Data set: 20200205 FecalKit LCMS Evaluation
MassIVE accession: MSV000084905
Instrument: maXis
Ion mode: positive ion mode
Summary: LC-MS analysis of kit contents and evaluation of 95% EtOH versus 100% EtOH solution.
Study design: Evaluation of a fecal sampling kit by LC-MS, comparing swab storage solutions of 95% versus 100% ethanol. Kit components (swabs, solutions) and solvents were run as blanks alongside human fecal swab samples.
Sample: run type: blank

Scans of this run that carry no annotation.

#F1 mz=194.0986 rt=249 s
abundant [above 50% of base peak]: 194.1003. less abundant [10-50%]: 113.9167; 132.9670; 135.0179; 140.0431; 149.0943; 152.9251; 171.0331; 173.9670. low abundance [below 10%]: 146.9469; 147.9939; 149.0101; 153.0578; 171.9410.

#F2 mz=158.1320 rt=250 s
abundant [above 50% of base peak]: 158.1322. less abundant [10-50%]: 102.0628. low abundance [below 10%]: 103.0574; 106.9666; 115.9303; 129.0234; 130.0606; 134.9589; 135.9218; 135.9695; 138.9285; 142.9583; 148.0358; 153.9715.

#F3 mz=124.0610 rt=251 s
abundant [above 50% of base peak]: 124.0613. low abundance [below 10%]: 83.0285; 84.9254; 100.9248; 113.9321; 115.9322; 117.9310; 121.9974.

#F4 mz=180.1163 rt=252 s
abundant [above 50% of base peak]: 180.1164. less abundant [10-50%]: 116.9064; 135.0518; 138.9810; 140.9323; 158.9482; 177.9875. low abundance [below 10%]: 95.0220; 95.9419; 117.0460; 123.0562; 144.0206; 158.9751; 170.9406.

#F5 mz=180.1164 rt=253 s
abundant [above 50% of base peak]: 180.1159. less abundant [10-50%]: 87.9929; 97.9652; 111.9482; 123.0536; 138.9402; 138.9651; 138.9984; 158.9118; 158.9529; 170.9250; 173.9573. low abundance [below 10%]: 116.9382; 150.8705.

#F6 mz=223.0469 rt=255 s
abundant [above 50% of base peak]: 190.9799; 207.0153; 223.0499. less abundant [10-50%]: 129.9709; 181.0014; 191.9847; 197.9486; 199.9817; 205.0175; 208.0183; 209.0043; 210.0196. low abundance [below 10%]: 138.9837; 201.9806.

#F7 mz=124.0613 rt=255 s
abundant [above 50% of base peak]: 124.0594. less abundant [10-50%]: 100.9080; 113.9372. low abundance [below 10%]: 83.0285; 84.9311; 107.9220.

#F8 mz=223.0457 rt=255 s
abundant [above 50% of base peak]: 207.0140; 223.0452. less abundant [10-50%]: 138.0036; 142.9568; 160.9102; 188.1010; 190.9820; 192.9780; 199.9759; 205.7952; 207.9796; 208.0162; 208.9937; 209.9929.

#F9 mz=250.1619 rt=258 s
abundant [above 50% of base peak]: 250.1645. less abundant [10-50%]: 102.9591; 115.9328; 119.0077; 150.0766; 164.9007; 182.9028; 192.9039; 198.0336; 206.9499; 207.0061; 212.8452; 226.9973; 246.9492.

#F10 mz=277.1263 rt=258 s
abundant [above 50% of base peak]: 277.1276. less abundant [10-50%]: 229.9783. low abundance [below 10%]: 99.9287; 112.9668; 115.0100; 155.9076; 192.0043; 193.9027; 214.9065; 230.9181; 232.9386; 245.9326; 256.1494; 266.0320.

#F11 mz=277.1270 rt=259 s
abundant [above 50% of base peak]: 277.1248. less abundant [10-50%]: 80.9176; 99.9573; 152.9983; 178.9740; 184.1535; 189.0778; 194.9182; 204.0269; 224.9778; 258.9506; 265.0582. low abundance [below 10%]: 211.9673; 247.8630.

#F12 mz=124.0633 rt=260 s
abundant [above 50% of base peak]: 124.0602. less abundant [10-50%]: 83.0270. low abundance [below 10%]: 84.9315; 95.9219; 108.9326; 113.9437.

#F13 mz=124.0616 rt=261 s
abundant [above 50% of base peak]: 124.0610. less abundant [10-50%]: 84.9295; 113.9369. low abundance [below 10%]: 80.9701; 96.0156; 99.9187; 100.9124; 114.9464.

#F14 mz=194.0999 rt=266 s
abundant [above 50% of base peak]: 135.0194; 194.0983. less abundant [10-50%]: 152.9484; 157.0378. low abundance [below 10%]: 99.9041; 99.9613; 101.0208; 112.9739; 123.0173; 128.9620; 135.8786; 139.0492; 170.9311; 173.0008.

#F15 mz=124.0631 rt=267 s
abundant [above 50% of base peak]: 124.0602. less abundant [10-50%]: 84.9257. low abundance [below 10%]: 81.0344; 81.9022; 90.9194; 91.1096; 96.0165; 97.9010; 99.9202; 109.9165; 110.9182; 113.9374; 115.9443; 116.9476.

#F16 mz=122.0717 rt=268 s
abundant [above 50% of base peak]: 122.0687. less abundant [10-50%]: 113.9390. low abundance [below 10%]: 80.8974; 80.9132; 81.9077; 97.9154; 99.9173; 103.9788; 109.9138; 115.9172.

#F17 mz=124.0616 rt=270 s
abundant [above 50% of base peak]: 124.0615. low abundance [below 10%]: 83.0296; 84.9267; 90.9176; 99.0159; 102.9426; 103.9791; 105.9761; 111.9970; 113.9383; 115.9364; 121.9957; 122.0745.

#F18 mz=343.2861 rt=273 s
abundant [above 50% of base peak]: 240.2161. less abundant [10-50%]: 241.2182. low abundance [below 10%]: 76.9712; 104.0423; 113.9615; 174.9135; 183.1534; 191.0465; 276.9025; 281.9117; 285.1218; 309.8408; 311.9370; 331.2036.

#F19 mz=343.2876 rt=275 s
abundant [above 50% of base peak]: 240.2178. less abundant [10-50%]: 241.2188; 325.2480; 341.1575. low abundance [below 10%]: 81.0424; 149.9098; 152.9367; 183.1504; 214.9037; 259.9679; 269.9777; 280.8540; 302.9705; 319.9792.

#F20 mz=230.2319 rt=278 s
abundant [above 50% of base peak]: 230.2337. less abundant [10-50%]: 111.0517; 139.0521; 176.0328; 197.9577; 217.9254; 218.9112. low abundance [below 10%]: 132.8587; 163.0064; 165.1397; 180.0035; 216.0134; 222.0635; 226.9404.

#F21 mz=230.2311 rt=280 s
abundant [above 50% of base peak]: 230.2306. less abundant [10-50%]: 189.0260. low abundance [below 10%]: 119.0420; 153.9405; 158.9427; 163.0040; 172.0789; 175.0038; 186.0235; 196.8994; 196.9400; 201.1175; 208.0132; 208.9243.

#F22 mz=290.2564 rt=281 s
abundant [above 50% of base peak]: 290.2556. less abundant [10-50%]: 88.0462; 90.9460; 130.0221; 147.0589; 160.0248; 204.9069; 210.0140; 220.9322; 221.9225; 224.8847; 242.2363; 258.0862; 271.2880.

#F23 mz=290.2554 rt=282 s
abundant [above 50% of base peak]: 290.2561. less abundant [10-50%]: 173.0246. low abundance [below 10%]: 114.9457; 122.0555; 140.8951; 196.0225; 201.0418; 206.8855; 212.9057; 214.9006; 243.8993; 249.9605; 268.8257; 279.0591.

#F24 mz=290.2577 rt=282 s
abundant [above 50% of base peak]: 290.2554. less abundant [10-50%]: 99.0555; 122.0549; 242.2341. low abundance [below 10%]: 88.0420; 138.0165; 206.9089; 208.9084; 216.8899; 219.9383; 247.0793; 251.8912; 259.0905; 270.0958.

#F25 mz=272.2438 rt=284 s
abundant [above 50% of base peak]: 104.0458; 130.9758; 137.1089; 174.9038; 206.9144; 214.9057; 254.2425; 272.2402. less abundant [10-50%]: 134.9743; 139.0501; 170.9726; 197.0970; 211.0450; 256.0179.

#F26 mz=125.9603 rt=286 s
abundant [above 50% of base peak]: 84.9284. less abundant [10-50%]: 102.9422. low abundance [below 10%]: 97.0365; 99.0056; 115.9317; 116.9458.

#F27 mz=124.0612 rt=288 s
abundant [above 50% of base peak]: 124.0619. less abundant [10-50%]: 113.9328. low abundance [below 10%]: 83.0304; 105.9196; 109.9140; 115.9164; 115.9354.

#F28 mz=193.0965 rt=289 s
abundant [above 50% of base peak]: 135.0219; 152.9993. less abundant [10-50%]: 107.0205; 108.0068; 130.0201; 130.9785; 136.9134; 138.9402; 151.0428; 151.9192; 161.0267; 170.8993; 173.0754; 193.0995.

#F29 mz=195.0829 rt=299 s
abundant [above 50% of base peak]: 167.0503; 195.0810. less abundant [10-50%]: 84.9286; 89.0294; 95.0199; 135.0191; 149.0372; 150.9183; 153.0283; 154.8783; 166.9255; 168.8378; 170.0110; 176.9803.

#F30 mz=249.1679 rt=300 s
abundant [above 50% of base peak]: 249.1683. low abundance [below 10%]: 138.0491; 138.9406; 146.0365; 155.8978; 186.9950; 188.8999; 191.0476; 194.0667; 204.9942; 213.9196; 220.9263; 235.9970; 237.0126.

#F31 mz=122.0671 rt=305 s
abundant [above 50% of base peak]: 122.0707. less abundant [10-50%]: 113.9360. low abundance [below 10%]: 79.0223; 80.9172; 89.9223; 90.9216; 94.9508; 99.9191; 109.9183; 110.0924; 112.9374; 115.9164.

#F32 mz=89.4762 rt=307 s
abundant [above 50% of base peak]: 86.9731. less abundant [10-50%]: 77.9674; 82.9655; 83.9682.

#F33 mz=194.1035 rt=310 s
abundant [above 50% of base peak]: 84.9271; 107.0229; 114.9447; 115.9267; 135.0181; 142.9763; 144.0025; 151.0847; 153.0016; 160.0689. less abundant [10-50%]: 133.9387; 152.9427; 157.0795.

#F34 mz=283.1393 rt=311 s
abundant [above 50% of base peak]: 283.1401. less abundant [10-50%]: 107.0570; 139.0705; 214.9439; 215.0867; 220.2785; 223.8910; 253.1251; 277.0024. low abundance [below 10%]: 117.9677; 194.9501; 203.8914; 222.8342; 265.1910.

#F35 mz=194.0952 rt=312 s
abundant [above 50% of base peak]: 194.0989. less abundant [10-50%]: 134.9341; 148.9874; 152.9177; 170.0371. low abundance [below 10%]: 84.9281; 99.9592; 107.0214; 121.0739; 138.9813; 153.9241; 166.9645; 188.9533; 189.0262.

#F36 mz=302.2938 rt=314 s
abundant [above 50% of base peak]: 302.2920. less abundant [10-50%]: 150.0398; 157.0682; 174.9848; 183.0167; 218.8996; 220.9590; 284.2955; 284.9048. low abundance [below 10%]: 144.9974; 197.0825; 199.8920; 238.8436; 285.1299.

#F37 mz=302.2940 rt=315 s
abundant [above 50% of base peak]: 302.2945. less abundant [10-50%]: 136.9638; 160.0988; 184.0916; 224.9682; 249.1681; 256.9612; 272.9769; 278.9220; 282.8324. low abundance [below 10%]: 111.0506; 253.0939; 274.8877; 278.9862.

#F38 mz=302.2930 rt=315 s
abundant [above 50% of base peak]: 302.2964. less abundant [10-50%]: 257.0201; 284.2841. low abundance [below 10%]: 107.0624; 122.0765; 141.9335; 203.8449; 229.9924; 247.0870; 254.1178; 256.9013; 277.9460; 290.0724; 300.1058.

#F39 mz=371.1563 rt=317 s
abundant [above 50% of base peak]: 348.9985; 371.1521. less abundant [10-50%]: 138.9796; 145.0283; 157.0639; 169.0765; 232.0064; 255.8486; 268.2573; 291.8911; 308.2462; 309.0367; 348.9090; 369.0081.

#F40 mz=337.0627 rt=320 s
abundant [above 50% of base peak]: 337.0663. less abundant [10-50%]: 121.0700; 165.8550; 198.1673; 211.0800; 221.9793; 234.9934; 262.8482; 294.8911; 327.9852; 335.1662. low abundance [below 10%]: 161.0412; 166.8544; 270.1322.

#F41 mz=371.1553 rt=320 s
abundant [above 50% of base peak]: 371.1525. less abundant [10-50%]: 107.0569; 121.0715; 130.9777; 151.0936; 243.0077; 249.9514; 258.9624; 271.9263; 284.8810; 348.9879; 352.9301; 369.1895. low abundance [below 10%]: 229.9102.

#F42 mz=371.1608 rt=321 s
abundant [above 50% of base peak]: 116.9848; 130.9736; 142.0197; 171.0237; 199.1573; 229.9055; 258.9423; 298.9320; 308.9470; 327.9983; 328.9891; 334.1664; 356.2888; 358.0007.

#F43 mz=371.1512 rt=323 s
abundant [above 50% of base peak]: 94.9883; 167.9213; 172.8669; 308.9886; 334.8898; 335.1776; 338.9887; 347.1220; 347.9885; 369.1708. less abundant [10-50%]: 76.9747; 168.0917; 240.9548; 322.1446.

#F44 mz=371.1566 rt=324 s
abundant [above 50% of base peak]: 371.1530. less abundant [10-50%]: 76.9734; 114.8942; 139.9173; 229.9044; 269.9496; 270.9001; 290.9182; 303.0051; 328.9965; 336.4108; 348.9953; 353.2858; 369.1732.

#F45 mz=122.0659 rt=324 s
abundant [above 50% of base peak]: 113.9367. less abundant [10-50%]: 78.9209; 90.9170; 98.9559; 99.9187.

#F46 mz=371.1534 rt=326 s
abundant [above 50% of base peak]: 371.1511. less abundant [10-50%]: 192.9337; 245.9199; 287.9338; 307.9825; 349.0143; 359.9911; 369.1749. low abundance [below 10%]: 153.0369; 154.0808; 202.9331; 260.8242; 279.1445; 318.9757.

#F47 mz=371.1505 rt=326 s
abundant [above 50% of base peak]: 348.9944. less abundant [10-50%]: 137.0334; 178.8713; 208.9570; 208.9748; 245.9249; 264.8665; 277.9982; 298.9799; 308.9792; 313.0846; 329.2492; 357.0332; 369.1788.

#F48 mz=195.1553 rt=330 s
abundant [above 50% of base peak]: 139.0887; 195.1568. less abundant [10-50%]: 89.0303; 95.0533; 99.0489; 113.9151; 123.0196; 123.0563; 134.9403; 135.0178; 137.9945; 140.0943; 151.9565; 170.9387.

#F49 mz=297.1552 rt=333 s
abundant [above 50% of base peak]: 297.1538. less abundant [10-50%]: 214.8915. low abundance [below 10%]: 133.0762; 184.9241; 198.9278; 204.1292; 232.9204; 250.9290; 254.9826; 256.9879; 258.9241; 285.1423; 292.9170; 295.1002.

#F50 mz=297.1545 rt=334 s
abundant [above 50% of base peak]: 297.1542. less abundant [10-50%]: 170.9032; 214.8997; 235.1503; 239.0981. low abundance [below 10%]: 115.0123; 158.0867; 198.9819; 216.8997; 221.1512; 257.2343; 264.9437; 275.9050; 279.1501.

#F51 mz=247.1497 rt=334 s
abundant [above 50% of base peak]: 124.0614. less abundant [10-50%]: 125.0630; 189.0994; 212.1314. low abundance [below 10%]: 101.0081; 146.9065; 148.0654; 158.0464; 160.9030; 166.9560; 176.1044; 223.8526; 232.0679; 237.1230.

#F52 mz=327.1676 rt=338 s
abundant [above 50% of base peak]: 297.1523; 327.1645. less abundant [10-50%]: 123.0538; 137.9366; 190.9952; 196.9926; 229.0731; 264.1302; 267.1528; 270.9571; 290.8827; 291.1733; 307.1698; 311.0516.

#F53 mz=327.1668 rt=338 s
abundant [above 50% of base peak]: 327.1676. less abundant [10-50%]: 80.0276; 166.0531; 181.0098; 228.8831; 238.8770; 258.9000; 260.0786; 261.8970; 280.0598; 280.9260; 297.1570; 309.8837; 320.1320.

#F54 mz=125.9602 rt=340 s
abundant [above 50% of base peak]: 84.9285. less abundant [10-50%]: 115.9379. low abundance [below 10%]: 83.0293; 116.9425.

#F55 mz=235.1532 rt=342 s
abundant [above 50% of base peak]: 235.1524. less abundant [10-50%]: 118.9694; 191.8835. low abundance [below 10%]: 99.9454; 99.9565; 119.0551; 133.0060; 152.9253; 158.9489; 192.0882; 192.9160; 203.0398; 216.8887; 219.1257.

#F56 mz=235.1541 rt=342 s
abundant [above 50% of base peak]: 235.1546. less abundant [10-50%]: 194.9188; 220.9973. low abundance [below 10%]: 83.9443; 107.0228; 135.0589; 157.9842; 169.8922; 176.9876; 179.0857; 192.9250; 194.8133; 194.9816; 226.9809.

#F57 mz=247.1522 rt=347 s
abundant [above 50% of base peak]: 124.0606. less abundant [10-50%]: 85.0327; 125.0638; 135.0561; 148.0575; 206.8654; 230.9058; 247.1511. low abundance [below 10%]: 95.0587; 101.9231; 123.0188; 150.9600; 163.0055; 230.8802.

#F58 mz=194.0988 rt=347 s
abundant [above 50% of base peak]: 194.0968. less abundant [10-50%]: 135.0171; 167.0512; 175.0928. low abundance [below 10%]: 116.9059; 132.9495; 136.9112; 143.9723; 146.9840; 152.9157; 153.9249; 155.9541; 157.0072; 188.8967.

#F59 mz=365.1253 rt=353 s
abundant [above 50% of base peak]: 365.1260. less abundant [10-50%]: 137.0329; 170.9034; 204.9270. low abundance [below 10%]: 90.9457; 115.0159; 123.0514; 185.0809; 233.1061; 253.8134; 301.0605; 305.1305; 325.0761; 331.0018.

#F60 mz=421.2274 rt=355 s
abundant [above 50% of base peak]: 421.2262. less abundant [10-50%]: 97.0332; 132.9782; 137.0314; 194.8421; 228.0186; 228.9146; 313.2436; 314.9533; 322.0755; 356.4143; 357.9990; 398.7399; 419.1519.
